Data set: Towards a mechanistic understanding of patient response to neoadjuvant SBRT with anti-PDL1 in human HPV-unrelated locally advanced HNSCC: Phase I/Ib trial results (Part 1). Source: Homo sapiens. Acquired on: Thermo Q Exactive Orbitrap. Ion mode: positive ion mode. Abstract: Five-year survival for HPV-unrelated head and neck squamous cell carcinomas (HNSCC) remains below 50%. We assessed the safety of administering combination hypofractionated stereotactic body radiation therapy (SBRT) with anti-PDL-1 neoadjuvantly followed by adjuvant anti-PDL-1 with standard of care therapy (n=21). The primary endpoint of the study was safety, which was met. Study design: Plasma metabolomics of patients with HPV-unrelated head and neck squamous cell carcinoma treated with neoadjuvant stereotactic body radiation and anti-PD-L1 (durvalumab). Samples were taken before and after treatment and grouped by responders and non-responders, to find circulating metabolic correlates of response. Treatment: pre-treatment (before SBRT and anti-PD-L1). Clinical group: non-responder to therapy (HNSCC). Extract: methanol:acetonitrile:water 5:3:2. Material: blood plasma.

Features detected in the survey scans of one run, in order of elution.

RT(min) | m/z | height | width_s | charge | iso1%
0.35 | 188.092 | 2.1e4 | 4 | - | -
0.35 | 236.938 | 2.1e4 | 4 | - | -
0.35 | 139.963 | 2.0e4 | 8 | - | -
0.35 | 213.983 | 2.0e4 | 7 | - | -
0.36 | 667.176 | 2.8e4 | 18 | - | -
0.36 | 331.284 | 2.5e4 | 11 | - | -
0.36 | 221.117 | 2.2e4 | 17 | - | -
0.36 | 181.026 | 2.2e4 | 7 | - | -
0.36 | 115.070 | 2.0e4 | 5 | - | -
0.36 | 119.086 | 2.1e4 | 9 | - | -
0.37 | 129.055 | 1.4e5 | 7 | - | -
0.37 | 224.128 | 2.2e4 | 11 | - | -
0.37 | 148.097 | 2.1e4 | 7 | - | -
0.38 | 187.133 | 2.6e4 | 22 | - | -
0.38 | 137.132 | 2.1e4 | 4 | - | -
0.38 | 85.085 | 2.1e4 | 4 | - | -
0.38 | 232.980 | 2.6e4 | 11 | - | -
0.38 | 159.102 | 2.6e4 | 18 | - | -
0.38 | 200.201 | 2.5e4 | 20 | - | -
0.38 | 155.994 | 2.3e4 | 2 | - | -
0.39 | 241.179 | 2.5e4 | 15 | - | -
0.39 | 174.128 | 2.5e4 | 11 | - | -
0.39 | 80.025 | 2.2e4 | 5 | - | -
0.39 | 132.004 | 1.9e4 | 5 | - | -
0.40 | 127.967 | 2.4e4 | 5 | - | -
0.40 | 215.164 | 2.0e4 | 3 | - | -
0.40 | 359.028 | 1.9e4 | 4 | - | -
0.43 | 129.055 | 1.4e5 | 2 | - | -
0.43 | 188.128 | 2.4e4 | 7 | - | -
0.43 | 145.040 | 2.3e4 | 3 | - | -
0.43 | 150.055 | 2.3e4 | 9 | - | -
0.43 | 284.266 | 2.0e4 | 5 | - | -
0.44 | 126.956 | 2.2e4 | 12 | - | -
0.45 | 95.061 | 1.7e4 | 4 | - | -
0.46 | 150.091 | 2.1e4 | 8 | - | -
0.47 | 118.065 | 2.5e4 | 16 | - | -
0.48 | 185.983 | 2.9e4 | 7 | - | -
0.48 | 200.128 | 2.4e4 | 6 | - | -
0.48 | 121.040 | 2.3e4 | 5 | - | -
0.48 | 335.118 | 2.0e4 | 2 | - | -
0.48 | 98.014 | 3.0e4 | 2 | - | -
0.49 | 116.972 | 2.7e4 | 5 | - | -
0.49 | 190.107 | 2.6e4 | 4 | - | -
0.49 | 146.060 | 2.3e4 | 11 | - | -
0.49 | 762.178 | 2.1e4 | 2 | - | -
0.50 | 158.986 | 3.3e4 | 5 | - | -
0.50 | 224.128 | 2.1e4 | 3 | - | -
0.50 | 155.994 | 3.2e4 | 6 | - | -
0.50 | 117.960 | 3.1e4 | 19 | - | -
0.50 | 174.957 | 3.0e4 | 3 | - | -
0.50 | 90.508 | 2.9e4 | 4 | - | -
0.50 | 140.996 | 2.6e4 | 3 | - | -
0.50 | 115.095 | 2.6e4 | 4 | - | -
0.50 | 133.975 | 2.3e4 | 5 | - | -
0.51 | 127.058 | 3.2e4 | 11 | - | -
0.51 | 87.005 | 3.1e4 | 5 | - | -
0.51 | 129.139 | 2.1e4 | 6 | - | -
0.51 | 80.026 | 2.1e4 | 3 | - | -
0.52 | 75.101 | 3.2e4 | 3 | - | -
0.52 | 88.113 | 3.0e4 | 2 | - | -
0.52 | 337.074 | 2.6e4 | 18 | - | -
0.52 | 217.105 | 2.4e4 | 8 | - | -
0.52 | 215.164 | 2.3e4 | 3 | - | -
0.52 | 71.050 | 2.1e4 | 3 | - | -
0.52 | 72.938 | 2.7e4 | 3 | - | -
0.52 | 141.102 | 2.6e4 | 6 | - | -
0.52 | 142.123 | 2.3e4 | 10 | - | -
0.53 | 109.522 | 4.3e4 | 3 | - | -
0.53 | 78.000 | 3.6e4 | 3 | - | -
0.53 | 181.988 | 3.2e4 | 4 | - | -
0.55 | 107.040 | 1.8e5 | 2 | - | -
0.55 | 158.981 | 1.0e5 | 2 | - | -
0.56 | 159.014 | 1.8e5 | 2 | - | -
0.56 | 174.995 | 9.7e4 | 2 | - | -
0.56 | 184.030 | 2.6e5 | 2 | - | -
0.56 | 177.051 | 2.5e5 | 2 | - | -
0.56 | 118.548 | 1.9e5 | 2 | - | -
0.56 | 136.001 | 1.4e5 | 2 | - | -
0.56 | 161.029 | 1.3e5 | 2 | - | -
0.57 | 126.537 | 3.1e5 | 3 | - | -
0.57 | 65.012 | 2.6e5 | 2 | - | -
0.57 | 159.024 | 2.5e5 | 2 | - | -
0.57 | 107.031 | 2.5e5 | 3 | - | -
0.57 | 353.946 | 2.4e5 | 2 | - | -
0.57 | 197.041 | 2.4e5 | 1 | - | -
0.57 | 80.035 | 2.3e5 | 3 | - | -
0.57 | 101.053 | 2.3e5 | 3 | - | -
0.57 | 165.051 | 2.3e5 | 2 | - | -
0.57 | 75.033 | 2.2e5 | 1 | - | -
0.57 | 66.020 | 2.1e5 | 1 | - | -
0.57 | 89.546 | 2.1e5 | 2 | - | -
0.57 | 244.999 | 2.1e5 | 1 | - | -
0.57 | 247.948 | 1.8e5 | 2 | - | -
0.57 | 288.051 | 1.4e5 | 2 | - | -
0.57 | 99.045 | 1.3e5 | 2 | - | -
0.57 | 188.023 | 3.0e5 | 3 | - | -
0.57 | 80.017 | 3.0e5 | 3 | - | -
0.57 | 138.511 | 3.0e5 | 2 | - | -
0.57 | 177.007 | 2.9e5 | 3 | - | -
0.57 | 286.942 | 2.6e5 | 1 | - | -
